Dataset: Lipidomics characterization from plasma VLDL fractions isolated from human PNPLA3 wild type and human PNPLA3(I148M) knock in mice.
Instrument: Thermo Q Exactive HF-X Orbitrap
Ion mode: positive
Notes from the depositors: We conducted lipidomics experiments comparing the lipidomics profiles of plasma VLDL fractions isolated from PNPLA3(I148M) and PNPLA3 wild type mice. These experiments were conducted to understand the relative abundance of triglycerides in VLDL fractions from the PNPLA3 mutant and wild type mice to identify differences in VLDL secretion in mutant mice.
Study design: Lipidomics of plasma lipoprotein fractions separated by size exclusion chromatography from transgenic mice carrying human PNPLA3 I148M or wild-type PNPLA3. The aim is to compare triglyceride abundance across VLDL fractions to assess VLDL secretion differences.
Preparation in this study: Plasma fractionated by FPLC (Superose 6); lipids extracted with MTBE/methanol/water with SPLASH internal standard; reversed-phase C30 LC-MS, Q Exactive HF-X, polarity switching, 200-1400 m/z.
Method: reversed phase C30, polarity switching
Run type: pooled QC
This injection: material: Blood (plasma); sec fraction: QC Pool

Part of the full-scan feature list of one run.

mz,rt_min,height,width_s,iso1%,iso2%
838.6128,13.95,2.1e5,8,-,-
453.3976,13.95,1.8e5,16,-,-
208.6453,13.97,3.5e5,10,-,-
208.6517,13.97,2.5e5,9,-,-
694.6898,13.97,2.0e5,14,-,-
595.5227,13.97,1.9e5,52,-,-
208.8962,13.97,1.8e5,10,-,-
344.1757,13.98,2.2e5,75,-,-
733.6131,13.98,2.0e5,7,-,-
745.5945,14.01,4.4e5,10,-,-
341.1929,14.01,1.9e5,65,-,-
756.5508,14.02,2.3e5,9,-,-
737.5796,14.02,1.9e5,14,-,-
812.6080,14.02,1.9e5,10,-,-
409.3115,14.03,2.0e5,26,-,-
363.3100,14.03,1.8e5,142,-,-
213.1095,14.04,2.1e5,36,-,-
726.5427,14.05,2.5e5,8,-,-
269.1717,14.07,2.3e5,76,-,-
231.0932,14.09,2.4e5,67,-,-
203.1388,14.09,2.0e5,31,-,-
272.1544,14.09,1.9e5,19,-,-
726.6104,14.10,2.3e5,18,-,-
252.1445,14.10,1.8e5,7,-,-
225.0656,14.11,2.1e5,5,-,-
295.1874,14.11,1.9e5,74,-,-
815.7156,14.12,1.8e5,17,-,-
798.6001,14.13,3.6e5,10,56,-
771.5750,14.13,2.4e5,5,-,-
339.1385,14.13,2.0e5,92,-,-
423.3447,14.13,1.8e5,34,-,-
350.2980,14.13,1.8e5,47,-,-
721.5850,14.14,6.4e5,34,56,-
680.5779,14.15,2.8e5,34,-,-
740.5771,14.15,2.1e5,20,-,-
729.6612,14.16,6.2e5,16,-,-
261.0654,14.16,4.1e5,39,-,-
809.5875,14.16,3.3e5,3,-,-
230.2475,14.16,2.9e5,4,-,-
743.6770,14.16,2.6e5,31,-,-
